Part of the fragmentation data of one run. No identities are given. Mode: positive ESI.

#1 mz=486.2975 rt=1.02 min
59.062 [3]
71.061 [13]
72.083 [3]
88.082 [5]
88.114 [100]
119.082 [5]
119.094 [4]
133.085 [9]
135.089 [3]
245.148 [3]
283.179 [4]
328.220 [4]
329.205 [8]
341.248 [6]
468.352 [10]
469.177 [24]
469.230 [26]
469.276 [4]
469.307 [11]
469.359 [20]
469.383 [12]

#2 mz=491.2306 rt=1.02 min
59.063 [11]
335.303 [1]
340.175 [1]
408.201 [3]
430.954 [3]
438.348 [4]
456.286 [3]
473.364 [2]
491.234 [100]

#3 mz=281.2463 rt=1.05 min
57.072 [4]
93.033 [3]
109.103 [2]
121.027 [3]
122.034 [4]
123.032 [4]
127.088 [3]
133.065 [2]
149.023 [59]
150.025 [85]
151.028 [100]
161.133 [2]
205.082 [2]
206.087 [7]
207.092 [17]
245.227 [4]
263.238 [6]
281.247 [13]

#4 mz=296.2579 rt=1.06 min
121.028 [3]
149.023 [100]
205.086 [18]
279.159 [21]
296.256 [12]

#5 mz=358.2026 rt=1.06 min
59.062 [5]
91.058 [6]
98.973 [2]
102.123 [3]
119.082 [4]
149.022 [13]
152.059 [4]
165.069 [6]
173.130 [3]
191.110 [2]
205.083 [5]
205.095 [3]
215.020 [8]
228.096 [4]
229.042 [5]
247.052 [6]
256.962 [47]
284.241 [3]
298.001 [6]
300.295 [3]
305.278 [3]
313.141 [22]
317.183 [3]
323.268 [4]
323.286 [3]
341.095 [100]
341.270 [5]
341.287 [2]
358.202 [71]

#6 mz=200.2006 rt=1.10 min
54.989 [5]
56.968 [2]
71.955 [3]
88.075 [2]
98.976 [89]
140.000 [21]
158.103 [2]
158.995 [9]
159.032 [13]
182.121 [2]
200.201 [100]

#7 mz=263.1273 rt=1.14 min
55.056 [17]
69.039 [8]
82.999 [37]
95.045 [13]
95.087 [19]
101.008 [100]
104.990 [41]
105.004 [10]
109.101 [7]
119.023 [11]
119.083 [11]
119.090 [9]
121.032 [15]
129.059 [11]
132.143 [25]
133.064 [12]
133.070 [15]
135.078 [31]
142.035 [8]
143.020 [39]
143.053 [51]
143.064 [12]
143.074 [12]
161.071 [30]
180.977 [18]
203.041 [47]
203.070 [45]
203.085 [19]
203.108 [28]
204.096 [24]
221.093 [37]
228.158 [20]
245.172 [21]
245.197 [52]
245.231 [31]
246.121 [34]

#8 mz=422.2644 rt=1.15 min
88.114 [9]
119.081 [1]
144.120 [1]
175.013 [1]
209.118 [1]
211.206 [2]
223.136 [4]
293.029 [4]
293.051 [1]
294.144 [1]
306.140 [2]
308.162 [1]
334.177 [1]
349.093 [6]
349.108 [11]
387.199 [2]
387.291 [2]
404.292 [1]
404.310 [2]
405.020 [1]
405.158 [16]
405.174 [5]
405.246 [3]
405.267 [1]
405.326 [5]
422.264 [100]

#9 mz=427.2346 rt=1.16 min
58.891 [1]
59.063 [22]
88.112 [1]
119.081 [3]
121.067 [1]
133.062 [2]
165.088 [1]
253.181 [2]
293.134 [1]
315.179 [10]
323.030 [2]
345.183 [2]
345.228 [2]
364.954 [3]
374.324 [1]
385.182 [5]
409.216 [3]
409.329 [1]
410.238 [2]
427.233 [100]

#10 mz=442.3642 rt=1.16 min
59.062 [14]
88.113 [4]
119.084 [6]
129.058 [2]
133.064 [1]
135.080 [4]
149.094 [3]
199.115 [2]
207.103 [4]
263.127 [19]
283.186 [2]
285.183 [3]
382.274 [2]
397.200 [69]
425.293 [2]
425.320 [2]
425.343 [9]
442.366 [100]

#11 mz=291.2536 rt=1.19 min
57.070 [6]
71.081 [3]
85.105 [5]
89.057 [24]
116.017 [8]
121.094 [8]
123.087 [4]
133.067 [26]
133.088 [20]
147.077 [7]
151.096 [91]
159.115 [5]
175.066 [10]
210.147 [6]
214.041 [17]
231.038 [9]
233.195 [3]
241.151 [6]
243.257 [28]
245.087 [9]
256.165 [12]
256.182 [26]
273.117 [9]
273.188 [19]
274.180 [6]
274.193 [35]
291.251 [100]

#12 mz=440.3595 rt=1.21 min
85.101 [1]
89.061 [6]
133.085 [8]
177.113 [5]
195.121 [1]
239.144 [1]
283.176 [21]
423.332 [56]
440.355 [100]

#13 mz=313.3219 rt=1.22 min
57.073 [1]
60.046 [1]
91.055 [11]
142.158 [9]
149.023 [14]
172.168 [15]
183.104 [1]
184.111 [1]
184.170 [1]
193.101 [1]
201.193 [1]
205.087 [4]
239.062 [1]
253.149 [1]
268.263 [1]
295.262 [1]
313.321 [100]

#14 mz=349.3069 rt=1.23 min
59.063 [100]
71.062 [16]
113.059 [9]
149.026 [20]
159.110 [4]
219.171 [7]
307.977 [14]
314.159 [3]
314.264 [9]
314.275 [3]
331.270 [12]
332.256 [4]
332.272 [32]

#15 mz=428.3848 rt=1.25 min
59.062 [29]
88.112 [2]
102.127 [1]
119.083 [1]
120.090 [1]
133.065 [2]
184.076 [1]
214.222 [1]
249.110 [3]
271.149 [1]
316.191 [1]
387.213 [1]
392.309 [5]
397.203 [1]
411.176 [1]
411.225 [1]
411.314 [1]
428.384 [100]

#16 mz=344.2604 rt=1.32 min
57.072 [3]
69.069 [2]
88.113 [2]
97.100 [3]
98.984 [8]
129.073 [4]
152.057 [3]
153.071 [4]
157.112 [3]
174.991 [7]
177.095 [6]
215.017 [4]
215.027 [4]
228.088 [2]
233.035 [5]
251.005 [7]
255.213 [11]
273.261 [3]
291.270 [3]
295.237 [4]
303.153 [3]
309.223 [3]
309.248 [3]
309.278 [7]
327.008 [13]
327.079 [100]
327.201 [10]
327.244 [11]
327.292 [5]
344.262 [92]

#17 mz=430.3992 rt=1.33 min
59.063 [28]
60.081 [1]
81.072 [1]
88.114 [2]
231.094 [2]
253.218 [1]
279.154 [1]
311.303 [1]
369.995 [2]
392.300 [2]
395.318 [2]
412.330 [3]
412.346 [1]
413.208 [5]
413.328 [2]
430.399 [100]

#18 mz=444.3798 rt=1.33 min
59.063 [12]
59.072 [2]
89.061 [5]
119.083 [4]
121.066 [9]
133.090 [11]
149.096 [2]
165.090 [10]
177.111 [2]
209.118 [5]
233.186 [6]
233.213 [2]
277.220 [10]
283.110 [3]
301.140 [3]
315.182 [73]
321.250 [6]
332.128 [3]
347.309 [5]
347.326 [3]
371.164 [5]
388.203 [4]
399.255 [2]
409.285 [3]
426.285 [3]
426.349 [3]
427.208 [9]
427.229 [13]
427.305 [100]
427.396 [4]
444.379 [51]

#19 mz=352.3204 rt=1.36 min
59.062 [3]
67.055 [3]
74.098 [27]
81.071 [6]
88.111 [6]
89.061 [5]
95.086 [3]
97.061 [3]
121.101 [3]
133.088 [4]
149.130 [3]
177.118 [3]
195.122 [16]
229.196 [3]
237.195 [7]
269.169 [4]
279.091 [2]
292.169 [19]
317.241 [3]
317.282 [4]
334.303 [2]
335.177 [2]
335.216 [2]
335.287 [100]
352.321 [93]

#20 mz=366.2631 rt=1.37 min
88.113 [100]
195.120 [5]
274.229 [2]
279.094 [3]
331.263 [12]
348.288 [19]
349.288 [6]

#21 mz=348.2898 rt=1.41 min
57.069 [2]
69.073 [3]
85.067 [2]
88.110 [1]
95.083 [3]
98.985 [9]
113.059 [7]
119.087 [2]
125.097 [3]
129.094 [2]
131.078 [3]
131.091 [2]
136.061 [23]
141.126 [3]
147.112 [1]
177.170 [2]
179.145 [8]
205.152 [5]
212.165 [7]
235.184 [3]
239.234 [3]
239.240 [3]
247.160 [2]
253.000 [3]
254.992 [2]
255.006 [2]
264.184 [4]
281.252 [3]
289.161 [4]
312.288 [3]
313.278 [30]
331.003 [13]
331.186 [4]
331.261 [40]
331.283 [10]
348.293 [100]

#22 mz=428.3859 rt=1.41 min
59.062 [23]
88.112 [2]
102.129 [1]
119.086 [1]
249.130 [1]
263.118 [1]
267.169 [2]
308.189 [1]
327.180 [1]
369.135 [1]
392.311 [2]
411.184 [1]
411.219 [1]
428.382 [100]

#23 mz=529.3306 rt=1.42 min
59.062 [100]
88.113 [8]
122.070 [64]
124.083 [14]
284.268 [7]
291.221 [21]
340.282 [30]
367.124 [32]
382.269 [24]
388.297 [33]
407.285 [58]
408.268 [98]
408.285 [73]
409.162 [73]

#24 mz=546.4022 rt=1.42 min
71.084 [1]
89.060 [2]
121.063 [1]
125.002 [1]
127.151 [1]
133.084 [3]
147.077 [1]
149.096 [1]
165.089 [2]
177.113 [2]
184.073 [27]
209.114 [1]
247.202 [3]
253.146 [1]
265.158 [1]
273.225 [1]
289.261 [1]
291.234 [6]
315.171 [1]
335.261 [1]
359.199 [1]
403.230 [8]
528.338 [4]
529.373 [26]
544.609 [1]
544.651 [2]
546.396 [100]

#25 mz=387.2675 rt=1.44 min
59.063 [3]
67.057 [1]
105.067 [2]
116.023 [1]
121.099 [2]
133.098 [1]
173.125 [3]
173.137 [1]
175.012 [2]
175.147 [1]
215.132 [2]
226.254 [5]
238.248 [2]
241.197 [2]
250.257 [1]
267.163 [18]
267.212 [2]
284.246 [30]
301.140 [2]
314.117 [1]
317.277 [4]
327.074 [2]
327.172 [2]
327.190 [4]
327.204 [1]
327.225 [4]
328.069 [3]
331.133 [3]
334.321 [1]
335.288 [6]
352.321 [8]
370.143 [3]
370.200 [2]
370.244 [5]
370.336 [13]
387.266 [100]

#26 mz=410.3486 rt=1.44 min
89.059 [11]
132.136 [7]
133.085 [19]
149.016 [3]
151.092 [6]
177.110 [4]
195.123 [3]
210.154 [2]
237.159 [2]
239.147 [59]
239.177 [2]
250.177 [9]
267.161 [4]
267.174 [2]
268.164 [8]
279.156 [2]
291.155 [4]
291.175 [3]
349.956 [2]
350.173 [10]
350.301 [8]
375.306 [3]
375.330 [2]
393.219 [2]
393.320 [76]
410.345 [100]

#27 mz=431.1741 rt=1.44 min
59.062 [11]
83.049 [1]
88.110 [2]
104.987 [1]
119.082 [3]
147.132 [2]
153.062 [2]
153.137 [2]
223.051 [5]
241.061 [1]
251.187 [7]
263.184 [1]
269.210 [2]
271.212 [8]
273.178 [4]
279.109 [1]
279.119 [6]
310.213 [1]
311.207 [7]
311.235 [1]
319.052 [5]
333.278 [3]
335.153 [3]
335.174 [13]
349.168 [5]
371.249 [1]
371.269 [2]
371.285 [6]
372.345 [2]
375.115 [10]
386.326 [2]
395.306 [7]
413.277 [4]
413.302 [2]
414.321 [2]
431.173 [100]

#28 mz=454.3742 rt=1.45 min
85.101 [1]
88.110 [3]
89.061 [6]
133.084 [9]
176.129 [1]
177.109 [4]
177.120 [2]
199.205 [2]
243.231 [2]
283.174 [37]
313.276 [6]
372.183 [2]
395.108 [2]
413.261 [14]
413.287 [2]
437.348 [56]
437.430 [2]
454.371 [100]

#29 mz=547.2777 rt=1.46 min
59.062 [6]
86.100 [5]
119.086 [11]
133.084 [5]
165.093 [3]
166.094 [3]
177.111 [4]
184.073 [100]
185.072 [21]
254.151 [3]
292.236 [12]
335.256 [3]
336.259 [3]
403.231 [3]
404.233 [7]
413.210 [4]
427.164 [5]
487.101 [5]
529.349 [9]
529.367 [5]
530.379 [58]
547.279 [76]

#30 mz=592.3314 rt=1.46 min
86.097 [1]
104.112 [2]
119.085 [10]
133.072 [1]
177.122 [2]
178.120 [4]
279.113 [6]
297.286 [1]
314.338 [1]
411.199 [2]
413.197 [9]
427.193 [2]
448.265 [1]
459.257 [2]
512.406 [2]
518.318 [1]
532.320 [3]
533.260 [6]
533.286 [7]
534.287 [1]
547.247 [4]
547.276 [9]
547.295 [2]
575.404 [18]
592.335 [100]

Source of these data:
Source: Homo sapiens
Genotype: GCKR knockdown (shRNA)
Dose: 200 µM oleate for 24 h
Medium: delipidated serum DMEM
Strain: HuH-7_Lok
Material: HuH-7_Lok liver cell line cells
Treatment: BSA-oleate
Study: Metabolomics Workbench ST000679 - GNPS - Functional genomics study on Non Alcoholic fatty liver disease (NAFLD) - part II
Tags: Metabolomics Workbench, ST000679, MS analysis
MassIVE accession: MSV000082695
